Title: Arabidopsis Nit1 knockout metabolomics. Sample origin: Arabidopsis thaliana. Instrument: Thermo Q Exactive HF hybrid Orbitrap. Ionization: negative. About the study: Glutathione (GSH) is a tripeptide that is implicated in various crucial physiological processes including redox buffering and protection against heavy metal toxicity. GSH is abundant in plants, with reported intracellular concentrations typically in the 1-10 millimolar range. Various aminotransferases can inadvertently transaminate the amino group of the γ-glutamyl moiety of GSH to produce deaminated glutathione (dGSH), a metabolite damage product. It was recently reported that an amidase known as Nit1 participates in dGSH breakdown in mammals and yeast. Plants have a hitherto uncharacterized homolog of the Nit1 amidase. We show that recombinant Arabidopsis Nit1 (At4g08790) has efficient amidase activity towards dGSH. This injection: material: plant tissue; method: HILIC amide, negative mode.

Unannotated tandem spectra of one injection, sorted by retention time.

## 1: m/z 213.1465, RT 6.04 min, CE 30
**moderate (8-33%)** 62.9551 63.9610 93.0530 141.0005 147.0998
**intense (above 33% of base peak)** 64.9689 149.1155

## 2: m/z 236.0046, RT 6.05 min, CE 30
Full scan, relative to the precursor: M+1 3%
**moderate (8-33%)** 142.9980
**intense (above 33% of base peak)** 61.9870

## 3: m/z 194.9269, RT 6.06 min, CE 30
**faint (below 8%)** 71.0126 74.9900 76.1009 151.0387 165.0548
**intense (above 33% of base peak)** 96.9589

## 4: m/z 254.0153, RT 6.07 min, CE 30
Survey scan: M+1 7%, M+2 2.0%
**intense (above 33% of base peak)** 61.9870

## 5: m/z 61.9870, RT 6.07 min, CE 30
**intense (above 33% of base peak)** 61.9870

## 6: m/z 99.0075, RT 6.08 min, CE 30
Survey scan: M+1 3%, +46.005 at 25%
**moderate (8-33%)** 99.0079
**intense (above 33% of base peak)** 71.0126

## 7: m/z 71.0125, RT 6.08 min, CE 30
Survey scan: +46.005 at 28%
**faint (below 8%)** 61.2716
**moderate (8-33%)** 53.0020
**intense (above 33% of base peak)** 71.0126

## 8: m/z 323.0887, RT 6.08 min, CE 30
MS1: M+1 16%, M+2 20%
**moderate (8-33%)** 263.0676
**intense (above 33% of base peak)** 114.0185 174.0401 323.0887

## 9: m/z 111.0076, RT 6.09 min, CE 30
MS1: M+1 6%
**faint (below 8%)** 61.2288 100.6795
**moderate (8-33%)** 55.0176 111.0074
**intense (above 33% of base peak)** 83.0126

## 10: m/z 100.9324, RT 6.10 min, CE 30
**faint (below 8%)** 59.0125 73.0282
**intense (above 33% of base peak)** 100.9324

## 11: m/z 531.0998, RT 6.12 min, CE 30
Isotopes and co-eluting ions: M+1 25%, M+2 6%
**faint (below 8%)** 61.9870 115.0025
**moderate (8-33%)** 71.0125 164.0472
**intense (above 33% of base peak)** 223.0609

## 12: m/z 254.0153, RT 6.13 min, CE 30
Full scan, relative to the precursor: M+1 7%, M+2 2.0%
**intense (above 33% of base peak)** 61.9870

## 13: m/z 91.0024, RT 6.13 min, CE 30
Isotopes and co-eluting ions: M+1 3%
**intense (above 33% of base peak)** 53.7485 65.2765

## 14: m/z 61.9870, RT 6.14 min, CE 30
**intense (above 33% of base peak)** 61.9870

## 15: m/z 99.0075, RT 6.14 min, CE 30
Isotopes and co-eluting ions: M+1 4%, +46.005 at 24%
**faint (below 8%)** 53.0021
**moderate (8-33%)** 99.0076
**intense (above 33% of base peak)** 71.0126

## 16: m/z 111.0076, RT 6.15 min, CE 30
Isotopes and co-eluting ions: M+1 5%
**faint (below 8%)** 84.9732
**moderate (8-33%)** 55.0178 111.0077
**intense (above 33% of base peak)** 83.0125

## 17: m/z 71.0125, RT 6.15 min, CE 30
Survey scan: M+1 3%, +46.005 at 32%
**faint (below 8%)** 64.1754 68.9970
**moderate (8-33%)** 53.0020
**intense (above 33% of base peak)** 71.0125

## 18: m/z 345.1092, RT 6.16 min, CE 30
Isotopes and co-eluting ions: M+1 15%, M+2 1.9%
**faint (below 8%)** 124.0756 134.0597 165.0424 178.0497 209.0327 214.1235 215.1188 229.0979 241.0979 327.0988
**moderate (8-33%)** 132.0444 133.0522 177.0425 283.1088 301.1195
**intense (above 33% of base peak)** 257.1296 345.1095

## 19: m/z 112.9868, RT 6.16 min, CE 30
**intense (above 33% of base peak)** 68.9944 85.0284 92.9946 93.0253

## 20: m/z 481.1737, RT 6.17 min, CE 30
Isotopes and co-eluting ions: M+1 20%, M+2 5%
**faint (below 8%)** 131.0339 337.0951
**moderate (8-33%)** 89.0232 349.1318
**intense (above 33% of base peak)** 149.0445 481.1740

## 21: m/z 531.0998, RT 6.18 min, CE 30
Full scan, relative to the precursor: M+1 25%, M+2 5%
**faint (below 8%)** 115.0026 149.0237 179.0707 208.0380 213.0503
**moderate (8-33%)** 71.0125 164.0471
**intense (above 33% of base peak)** 223.0610

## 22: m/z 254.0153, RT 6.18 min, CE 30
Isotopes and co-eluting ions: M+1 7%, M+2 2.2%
**intense (above 33% of base peak)** 61.9870

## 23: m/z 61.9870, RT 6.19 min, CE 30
**intense (above 33% of base peak)** 61.9870

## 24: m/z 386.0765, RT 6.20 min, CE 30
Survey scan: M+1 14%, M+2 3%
**intense (above 33% of base peak)** 194.0487

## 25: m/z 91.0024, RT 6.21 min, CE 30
**intense (above 33% of base peak)** 57.4013 70.0694 76.1412 81.8469 83.9712

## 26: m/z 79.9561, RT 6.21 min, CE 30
**faint (below 8%)** 64.4907
**intense (above 33% of base peak)** 79.9561

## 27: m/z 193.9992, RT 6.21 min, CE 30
**moderate (8-33%)** 106.9797
**intense (above 33% of base peak)** 79.9561

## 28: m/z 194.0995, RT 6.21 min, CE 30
**faint (below 8%)** 80.9638
**moderate (8-33%)** 106.9797 194.1019
**intense (above 33% of base peak)** 79.9561

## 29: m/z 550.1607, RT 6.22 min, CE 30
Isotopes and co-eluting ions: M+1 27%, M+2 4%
**intense (above 33% of base peak)** 194.0486

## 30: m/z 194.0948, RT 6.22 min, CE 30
**faint (below 8%)** 80.9639
**moderate (8-33%)** 106.9797 194.0918
**intense (above 33% of base peak)** 79.9561

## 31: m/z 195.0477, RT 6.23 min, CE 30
**faint (below 8%)** 79.9561 80.9556 106.9797
**intense (above 33% of base peak)** 195.0516

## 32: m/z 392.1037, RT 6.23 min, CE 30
**faint (below 8%)** 79.9561 81.9520
**intense (above 33% of base peak)** 194.0487 195.0518 196.0435 197.0473

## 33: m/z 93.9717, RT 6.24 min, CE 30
**intense (above 33% of base peak)** 52.7390 61.4699 81.2355 93.9715

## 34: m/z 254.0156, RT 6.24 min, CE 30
**intense (above 33% of base peak)** 61.9870

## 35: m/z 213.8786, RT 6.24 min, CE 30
**moderate (8-33%)** 57.4659 70.3973
**intense (above 33% of base peak)** 66.9648 148.1126

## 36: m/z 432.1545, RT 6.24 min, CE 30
**intense (above 33% of base peak)** 194.0486

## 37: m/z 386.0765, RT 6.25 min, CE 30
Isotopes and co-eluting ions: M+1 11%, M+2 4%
**intense (above 33% of base peak)** 194.0487

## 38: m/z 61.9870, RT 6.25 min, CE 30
**intense (above 33% of base peak)** 61.9870

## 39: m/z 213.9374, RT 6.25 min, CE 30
**intense (above 33% of base peak)** 56.3303 66.6619 68.5940 83.1186 96.3944 100.7303 107.8509 109.5670

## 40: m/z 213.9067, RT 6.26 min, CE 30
**intense (above 33% of base peak)** 51.0568 84.7637

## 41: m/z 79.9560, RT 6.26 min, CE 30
**faint (below 8%)** 52.7341
**intense (above 33% of base peak)** 79.9561

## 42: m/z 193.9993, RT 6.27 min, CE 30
**faint (below 8%)** 80.9640
**moderate (8-33%)** 106.9797
**intense (above 33% of base peak)** 79.9561

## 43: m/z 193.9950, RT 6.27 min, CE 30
**faint (below 8%)** 80.9641 193.9940
**moderate (8-33%)** 106.9796
**intense (above 33% of base peak)** 79.9561

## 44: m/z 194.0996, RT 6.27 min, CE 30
**faint (below 8%)** 80.9639 194.1002
**moderate (8-33%)** 106.9798
**intense (above 33% of base peak)** 79.9561

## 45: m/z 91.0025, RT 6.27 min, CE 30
**intense (above 33% of base peak)** 63.5339 83.1907

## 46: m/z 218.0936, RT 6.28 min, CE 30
**faint (below 8%)** 61.7612 71.6163 84.4677 140.2660
**moderate (8-33%)** 176.0272 215.4682 215.4878
**intense (above 33% of base peak)** 72.9920 100.0027

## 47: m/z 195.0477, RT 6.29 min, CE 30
**faint (below 8%)** 79.9561 80.9554 106.9798
**intense (above 33% of base peak)** 195.0517

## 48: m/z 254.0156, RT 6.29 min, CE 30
**intense (above 33% of base peak)** 61.9870

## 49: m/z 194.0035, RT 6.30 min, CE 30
**faint (below 8%)** 80.9640
**moderate (8-33%)** 106.9796 194.0054
**intense (above 33% of base peak)** 79.9561

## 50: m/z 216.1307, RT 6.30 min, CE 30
**intense (above 33% of base peak)** 58.0804 125.8724 132.9555

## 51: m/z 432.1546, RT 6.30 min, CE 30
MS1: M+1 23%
**intense (above 33% of base peak)** 194.0487

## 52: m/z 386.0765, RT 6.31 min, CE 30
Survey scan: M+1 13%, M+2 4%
**intense (above 33% of base peak)** 194.0487

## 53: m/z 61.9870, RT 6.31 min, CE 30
**intense (above 33% of base peak)** 61.9870

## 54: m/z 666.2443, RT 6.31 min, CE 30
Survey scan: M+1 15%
**intense (above 33% of base peak)** 194.0487

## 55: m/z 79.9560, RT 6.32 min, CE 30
**faint (below 8%)** 54.9080
**intense (above 33% of base peak)** 79.9562

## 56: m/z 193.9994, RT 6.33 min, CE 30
**faint (below 8%)** 80.9637
**moderate (8-33%)** 106.9797
**intense (above 33% of base peak)** 79.9561

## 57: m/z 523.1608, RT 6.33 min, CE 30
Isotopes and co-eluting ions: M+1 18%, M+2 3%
**intense (above 33% of base peak)** 194.0487

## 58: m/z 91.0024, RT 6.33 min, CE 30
**intense (above 33% of base peak)** 50.0728 55.6654 61.1624 73.5477 84.5873

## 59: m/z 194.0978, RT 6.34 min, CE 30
**moderate (8-33%)** 106.9797
**intense (above 33% of base peak)** 79.9561

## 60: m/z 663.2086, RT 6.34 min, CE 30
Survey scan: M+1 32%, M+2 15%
**intense (above 33% of base peak)** 194.0487

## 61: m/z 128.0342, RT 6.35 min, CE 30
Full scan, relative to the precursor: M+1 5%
**faint (below 8%)** 82.0287
**intense (above 33% of base peak)** 128.0343

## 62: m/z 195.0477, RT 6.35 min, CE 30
**faint (below 8%)** 79.9561 80.9555 106.9797 107.9838
**intense (above 33% of base peak)** 195.0517

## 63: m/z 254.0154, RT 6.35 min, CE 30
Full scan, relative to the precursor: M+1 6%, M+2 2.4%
**intense (above 33% of base peak)** 61.9870
